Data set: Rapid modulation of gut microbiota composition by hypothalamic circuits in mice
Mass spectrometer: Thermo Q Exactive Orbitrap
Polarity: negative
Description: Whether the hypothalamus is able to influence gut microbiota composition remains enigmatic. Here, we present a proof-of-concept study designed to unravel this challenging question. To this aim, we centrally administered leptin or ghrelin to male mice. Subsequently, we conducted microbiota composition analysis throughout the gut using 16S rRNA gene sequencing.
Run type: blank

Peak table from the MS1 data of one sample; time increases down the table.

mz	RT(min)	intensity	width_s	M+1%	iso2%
154.9485	8.73	5.9e5	139	-	-
212.9288	8.73	5.9e5	55	-	-
140.9818	8.73	5.4e5	154	18	-
292.8911	8.73	5.3e5	52	-	-
219.9633	8.73	5.3e5	142	21	-
233.9246	8.73	3.2e5	58	15	11
160.8373	8.73	2.9e5	94	-	-
200.9536	8.73	2.8e5	133	-	-
311.9014	8.73	2.6e5	52	-	-
234.9217	8.73	2.6e5	65	-	-
68.9958	8.79	1.6e6	32	-	-
128.9343	8.79	8.3e5	585	-	-
172.8310	8.79	7.0e5	132	14	-
117.0206	8.79	3.4e5	58	-	-
90.9813	8.79	2.5e5	45	-	-
127.0527	8.84	2.8e5	23	-	-
61.9883	8.89	1.2e7	84	-	-
92.0077	8.89	2.9e6	75	-	-
140.9873	8.89	1.9e6	146	-	-
80.9753	8.95	8.2e5	68	-	-
366.8863	8.95	3.2e5	120	-	-
61.9883	9.05	1.0e7	16	-	-
75.0090	9.16	7.7e5	196	-	-
142.9828	9.16	4.8e5	532	-	-
286.9506	9.22	1.6e6	16	-	-
364.9283	9.22	3.3e5	10	-	-
91.0044	9.33	1.3e8	33	-	-
160.8433	9.33	3.5e7	19	-	-
162.8403	9.33	3.4e7	13	2	-
187.8619	9.33	2.3e7	29	2	66
214.8806	9.33	3.9e6	52	-	-
158.8478	9.33	2.2e6	23	-	-
191.8560	9.33	2.1e6	29	-	-
159.8797	9.33	2.0e6	32	-	-
185.8665	9.33	1.4e6	32	-	-
161.8768	9.33	1.3e6	29	-	-
166.8341	9.33	1.1e6	19	-	-
141.8691	9.33	8.6e5	26	-	-
161.8436	9.33	8.0e5	23	-	-
168.8372	9.33	4.2e5	52	-	-
170.8343	9.38	6.8e5	58	-	-
143.8662	9.38	5.8e5	29	-	-
160.8378	9.38	2.4e5	16	-	-
159.9730	9.43	3.8e5	213	-	-
61.9883	9.49	1.4e7	23	-	-
144.9930	9.54	1.6e6	103	-	-
68.9958	9.54	1.4e6	52	-	-
140.9818	9.54	5.2e5	88	-	-
296.9407	9.60	5.7e5	81	-	-
173.9584	9.60	5.2e5	133	-	-
220.9607	9.60	3.7e5	142	-	-
134.8663	9.65	2.0e6	94	-	-
92.0079	9.70	2.7e6	26	-	-
339.8384	9.70	3.9e5	62	-	-
132.8691	9.81	3.0e6	55	-	-
335.8909	9.81	2.8e5	26	-	-
91.0044	9.87	1.2e8	26	-	-
229.9375	10.03	5.4e5	55	-	-
390.8702	10.03	4.5e5	45	20	-
90.9814	10.03	2.2e5	29	-	-
61.9883	10.08	1.5e7	42	-	-
68.9958	10.08	1.3e6	32	-	-
237.9502	10.08	9.8e5	113	-	-
315.9275	10.14	2.7e5	100	-	-
235.9539	10.19	9.2e6	123	-	-
231.9320	10.19	9.2e6	61	-	-
187.9426	10.19	9.8e5	55	-	-
236.9534	10.19	9.0e5	88	21	-
232.9321	10.19	7.9e5	58	24	5
256.0860	10.19	5.0e5	29	7	-
248.9219	10.19	2.3e5	45	-	-
313.9308	10.24	2.3e6	97	-	-
89.0251	10.24	1.1e6	13	-	-
314.9303	10.24	3.0e5	97	-	-
233.9303	10.24	2.8e5	58	-	-
61.9883	10.30	1.4e7	26	-	-
91.0044	10.35	1.4e8	29	-	-
89.0251	10.40	1.1e6	32	-	-
391.9083	10.40	3.6e5	94	-	-
128.9609	10.46	1.6e6	13	-	-
91.0274	10.57	2.8e5	29	-	-
75.0090	10.62	7.1e5	58	-	-
187.8618	10.62	2.6e5	19	-	-
91.0044	10.67	1.5e8	35	2	-
113.0005	10.73	3.6e5	481	-	-
146.9672	10.78	3.1e6	32	-	-
68.9958	10.78	1.0e6	26	2	-
90.9806	10.78	2.7e5	16	-	-
68.9956	10.94	8.6e5	19	-	-
90.9813	10.94	3.0e5	45	-	-
91.0073	11.00	1.1e6	45	-	-
129.9770	11.10	9.4e5	22	-	-
91.0273	11.10	2.9e5	39	-	-
146.9672	11.16	7.3e6	45	-	-
61.9884	11.26	4.5e6	19	-	-
89.0251	11.32	9.1e5	16	3	21
68.9958	11.32	7.2e5	13	-	-
75.0090	11.32	5.9e5	23	-	-
132.8692	11.37	1.9e6	13	-	-
235.9264	11.37	2.7e5	16	-	-
93.0087	11.48	1.4e6	13	-	-
68.9958	11.64	7.9e5	38	-	-
75.0090	11.64	5.9e5	22	-	-
91.0015	11.75	9.9e5	55	-	-
91.0276	11.80	2.9e5	38	-	-
93.0088	11.85	1.4e6	16	-	-
91.0073	11.91	1.1e6	71	-	-
92.0077	12.01	3.4e6	77	-	-
129.9770	12.01	1.4e6	261	-	-
248.9605	12.01	1.2e6	90	-	-
180.9740	12.01	1.0e6	93	-	-
89.0251	12.01	1.0e6	41	-	-
316.9480	12.01	8.2e5	80	7	-
87.0094	12.01	5.9e5	38	-	-
384.9355	12.01	4.3e5	71	10	-
91.0276	12.07	2.8e5	13	-	-
132.8691	12.12	1.7e6	13	-	-
132.8692	12.23	1.4e6	16	-	-
91.0283	12.23	2.6e5	13	-	-
93.0087	12.28	1.5e6	32	-	-
90.9812	12.33	3.0e5	64	-	-
91.0043	12.44	1.4e8	29	-	-
146.9672	12.44	7.9e6	26	0	-
197.9638	12.44	7.9e5	763	-	-
75.0090	12.60	6.3e5	90	-	-
61.9883	12.65	6.8e6	35	-	-
91.0283	12.65	2.3e5	22	-	-
146.9672	12.71	8.3e6	39	-	-
68.9958	12.71	1.0e6	42	-	-
87.0094	12.71	6.9e5	26	3	-
61.9884	12.81	6.6e6	10	-	-
91.0284	12.87	2.3e5	10	-	-
68.9958	12.92	1.1e6	13	-	-
130.9934	12.97	6.5e5	23	-	-
91.0044	13.03	1.5e8	42	-	-
132.8691	13.08	1.3e6	90	-	-
87.0094	13.19	7.5e5	26	-	-
313.9308	13.19	5.9e5	152	-	-
89.0251	13.24	1.2e6	42	-	-
68.9958	13.41	1.2e6	36	-	-
91.0278	13.41	2.8e5	23	-	-
182.9828	13.57	2.9e5	45	-	-
61.9883	13.62	8.1e6	22	-	-
89.0251	13.62	1.2e6	13	-	-
87.0094	13.62	7.1e5	32	-	-
140.9873	13.62	6.3e5	113	-	-
144.9786	13.67	3.0e5	367	-	-
236.9535	13.78	2.5e5	203	-	-
210.9321	13.83	2.7e5	226	-	-
61.9883	13.89	8.7e6	16	-	-
146.9672	13.89	8.6e6	29	-	-
235.9539	13.89	2.7e6	268	-	-
286.9506	13.89	7.3e5	158	-	-
208.9352	13.89	6.5e5	200	-	-
91.0279	13.89	2.9e5	23	-	-
89.0251	14.05	1.4e6	26	-	-
92.0076	14.11	3.6e6	32	-	-
93.0086	14.11	1.6e6	23	-	-
68.9958	14.11	1.5e6	45	-	-
75.0090	14.11	6.3e5	120	-	-
210.9697	14.11	3.9e5	364	-	-
90.9809	14.11	3.1e5	45	-	-
182.9826	14.11	2.6e5	16	-	-
91.0269	14.11	2.3e5	26	-	-
144.9786	14.21	3.3e5	278	-	-
89.0251	14.37	1.4e6	16	-	-
91.0285	14.43	2.5e5	29	-	-
146.9672	14.48	8.5e6	26	-	-
237.9499	14.48	4.2e5	274	-	-
182.9980	14.48	2.4e5	68	-	-
90.9805	14.54	2.5e5	16	-	-
61.9883	14.59	8.3e6	26	-	-
91.0014	14.64	1.2e6	49	-	-
146.9672	14.70	8.5e6	78	0	-
89.0251	14.70	1.4e6	26	-	-
91.0044	14.75	1.6e8	16	-	-
132.8691	14.75	1.3e6	23	-	-
87.0094	14.75	8.1e5	23	3	-
182.9827	14.75	3.6e5	39	-	-
182.9809	14.75	2.4e5	145	-	-
68.9958	14.81	1.4e6	65	-	-
159.9730	14.81	4.1e5	510	-	-
182.9970	15.02	2.4e5	106	-	-
61.9883	15.13	8.8e6	16	-	-
164.9485	15.18	3.5e5	68	-	-
91.0275	15.18	2.7e5	13	-	-
96.9610	15.24	8.6e5	61	-	-
231.9319	15.24	4.8e5	306	16	-
181.9386	15.24	2.7e5	142	-	-
162.8402	15.29	8.9e5	515	-	-
182.9827	15.29	3.1e5	32	-	-
61.9882	15.35	8.9e6	10	-	-
68.9958	15.35	1.4e6	42	-	-
132.8691	15.35	1.2e6	84	-	-
90.9814	15.35	3.3e5	13	-	-
160.8431	15.40	9.6e5	515	-	-
87.0094	15.51	8.2e5	32	4	-
75.0089	15.51	5.9e5	19	-	-
164.8371	15.56	2.9e5	522	-	-
91.0044	15.61	1.6e8	13	-	-
